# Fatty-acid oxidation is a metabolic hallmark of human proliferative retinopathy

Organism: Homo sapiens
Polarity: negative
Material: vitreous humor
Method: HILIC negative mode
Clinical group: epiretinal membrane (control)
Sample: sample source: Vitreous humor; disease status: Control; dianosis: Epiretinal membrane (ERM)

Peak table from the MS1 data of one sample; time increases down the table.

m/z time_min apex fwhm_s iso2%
86.000 0.34 1.1e6 1 -
99.020 0.34 1.9e5 3 -
283.264 0.35 1.2e6 3 -
110.993 0.35 2.6e5 1 -
95.980 0.35 1.8e5 2 -
134.973 0.35 1.7e5 12 -
255.233 0.36 1.1e6 56 -
274.060 0.36 4.0e5 10 -
148.989 0.36 2.4e5 41 -
142.020 0.36 5.9e5 9 -
205.160 0.36 3.1e5 93 -
194.940 0.36 2.5e5 5 -
96.009 0.36 2.3e5 8 -
77.970 0.36 1.9e5 9 -
170.971 0.36 1.6e5 4 -
124.012 0.36 1.5e5 12 -
162.968 0.36 1.5e5 9 -
233.047 0.36 2.8e5 44 -
116.929 0.36 2.7e5 11 -
288.076 0.36 1.5e5 3 -
73.029 0.36 1.4e5 2 -
89.024 0.37 1.4e6 2 -
110.993 0.37 4.3e5 2 -
75.009 0.37 2.5e5 11 -
227.202 0.37 1.7e5 16 -
105.989 0.37 7.5e5 2 -
190.999 0.37 2.1e5 42 -
100.934 0.38 1.5e6 5 -
119.017 0.38 1.3e6 11 -
127.001 0.38 7.5e5 3 -
247.062 0.38 2.7e5 42 -
163.113 0.38 2.6e5 41 -
157.033 0.38 2.3e5 7 -
117.001 0.38 1.7e5 21 -
115.997 0.38 1.4e5 2 -
207.058 0.38 1.3e5 2 -
188.978 0.38 2.0e5 64 -
175.033 0.38 1.6e5 4 -
207.079 0.38 1.4e5 9 -
109.996 0.39 5.1e5 10 -
95.980 0.39 2.2e5 44 -
141.001 0.40 2.6e5 6 -
89.024 0.41 1.5e6 1 -
212.065 0.41 9.8e5 42 -
169.963 0.41 2.5e5 46 -
175.035 0.41 3.4e5 5 -
289.073 0.41 1.9e5 8 -
187.977 0.41 1.6e5 57 -
96.977 0.41 1.4e5 15 -
215.074 0.42 6.7e5 43 -
89.024 0.42 1.7e6 3 -
175.036 0.42 3.4e5 7 -
211.010 0.43 2.7e5 62 -
209.073 0.43 2.4e5 48 -
156.944 0.43 2.3e5 10 -
86.000 0.43 2.2e5 5 -
130.944 0.44 6.0e5 11 -
207.059 0.44 1.4e5 4 -
141.001 0.44 2.3e5 3 -
312.987 0.44 2.1e5 40 -
157.016 0.45 1.6e5 7 -
127.001 0.46 9.3e5 5 -
173.958 0.47 8.7e5 11 -
100.934 0.47 1.5e6 3 -
175.036 0.48 4.0e5 6 -
257.070 0.48 2.9e5 49 -
253.075 0.48 2.2e5 14 -
110.993 0.48 3.5e5 17 -
175.036 0.48 3.4e5 6 -
105.019 0.48 2.2e5 21 -
121.030 0.49 1.9e5 15 -
141.001 0.49 1.9e5 1 -
271.031 0.49 1.4e5 2 -
141.021 0.51 1.7e5 4 -
233.924 0.51 1.7e5 21 -
207.059 0.51 1.4e5 18 -
175.037 0.51 3.3e5 2 -
330.998 0.51 2.6e5 38 -
90.986 0.53 1.7e6 3 -
255.017 0.53 1.5e5 2 -
214.079 0.54 3.9e5 43 -
158.912 0.54 3.0e5 95 -
141.001 0.54 2.0e5 3 -
130.944 0.55 6.6e5 5 -
109.996 0.55 4.1e5 3 -
90.986 0.55 1.6e6 2 -
138.020 0.55 1.6e5 29 -
127.001 0.56 6.6e5 1 -
116.072 0.56 2.4e5 55 -
254.020 0.57 1.4e5 6 -
212.089 0.57 5.3e5 40 -
89.024 0.58 1.7e6 2 -
222.951 0.58 1.4e5 1 -
175.036 0.59 3.4e5 5 -
115.921 0.60 2.4e5 24 -
141.001 0.60 2.1e5 3 -
196.994 0.60 3.4e5 61 -
233.155 0.60 1.6e5 3 -
198.966 0.61 2.4e5 41 -
267.036 0.62 9.6e5 65 -
155.947 0.62 4.2e5 40 -
119.017 0.62 1.2e6 13 -
85.027 0.62 1.5e5 4 -
287.044 0.63 1.9e5 40 -
109.996 0.63 4.3e5 7 -
215.005 0.63 2.8e5 50 -
175.036 0.63 3.4e5 6 -
141.001 0.65 2.0e5 5 -
272.089 0.65 1.7e5 3 -
359.029 0.66 1.6e5 8 -
86.000 0.66 4.4e5 14 -
345.014 0.66 3.2e5 39 -
176.984 0.70 7.3e5 43 -
109.996 0.70 4.5e5 3 -
286.047 0.70 2.1e5 20 -
89.024 0.71 1.7e6 3 -
365.110 0.71 3.6e5 45 -
253.021 0.71 1.4e6 65 -
100.934 0.73 1.7e6 10 -
155.002 0.73 4.9e5 50 -
175.036 0.73 3.3e5 9 -
246.940 0.74 7.3e5 39 -
141.001 0.74 2.1e5 3 -
254.961 0.76 2.8e5 40 -
188.971 0.77 8.0e5 65 -
175.036 0.77 4.0e5 12 -
207.060 0.77 1.5e5 10 -
247.940 0.77 1.3e5 6 -
130.944 0.77 6.5e5 19 -
89.024 0.78 1.7e6 3 -
299.063 0.78 8.8e5 49 -
201.989 0.78 3.8e5 61 -
157.033 0.78 2.4e5 47 -
272.089 0.78 1.5e5 1 -
187.973 0.78 1.3e6 65 -
263.054 0.78 1.5e5 4 -
260.956 0.80 2.7e5 39 -
141.001 0.80 2.2e5 3 -
397.136 0.80 2.0e5 24 -
257.046 0.80 5.1e5 78 -
351.094 0.81 5.0e5 60 -
202.986 0.81 2.9e5 59 -
89.024 0.82 1.7e6 2 -
175.037 0.82 3.0e5 6 -
90.986 0.82 1.7e6 1 -
119.017 0.83 1.3e6 6 -
141.001 0.84 2.1e5 2 -
176.976 0.84 1.6e5 6 -
78.967 0.84 1.4e5 5 -
494.302 0.84 1.3e5 7 -
175.037 0.85 4.3e5 2 -
141.001 0.86 1.9e5 2 -
207.059 0.86 1.5e5 10 -
100.934 0.87 1.5e6 2 -
261.057 0.87 3.3e5 40 -
182.979 0.87 2.7e5 48 -
170.960 0.87 1.8e5 41 -
96.977 0.87 1.4e5 12 -
212.086 0.87 9.4e5 45 -
212.092 0.87 2.7e5 34 -
207.080 0.87 1.4e5 5 -
77.970 0.87 1.8e5 19 -
127.001 0.88 7.4e5 1 -
383.120 0.88 2.9e5 47 -
141.020 0.88 1.9e5 2 -
141.001 0.88 1.7e5 3 -
115.921 0.89 2.3e5 12 -
156.944 0.90 2.4e5 57 -
207.061 0.90 1.3e5 4 -
221.085 0.91 2.2e5 15 -
127.001 0.91 7.2e5 2 -
212.062 0.92 3.5e5 9 -
174.962 0.93 1.6e5 20 -
100.934 0.93 1.5e6 3 -
119.017 0.93 1.2e6 5 -
695.316 0.94 5.5e5 3 7
175.037 0.94 3.7e5 2 -
171.139 0.94 1.6e5 22 -
89.024 0.94 1.7e6 3 -
313.079 0.94 2.6e5 6 -
208.935 0.94 2.1e5 40 -
132.996 0.94 1.5e5 6 -
292.892 0.94 1.3e5 16 -
141.001 0.95 1.9e5 4 -
100.934 0.96 1.6e6 2 -
165.041 0.96 4.4e5 9 -
158.127 0.98 2.1e5 2 -
175.036 0.98 3.3e5 8 -
99.045 0.98 2.7e5 2 -
90.986 0.98 1.6e6 2 -
242.176 0.98 1.4e6 4 -
186.114 0.99 7.2e5 4 -
239.060 0.99 7.8e5 3 -
223.028 0.99 3.5e5 5 -
296.151 0.99 1.6e5 4 -
367.213 0.99 1.6e5 2 -
221.155 0.99 1.4e5 7 -
141.020 1.00 2.5e5 2 -
141.001 1.00 2.0e5 5 -
327.182 1.01 1.6e5 9 -
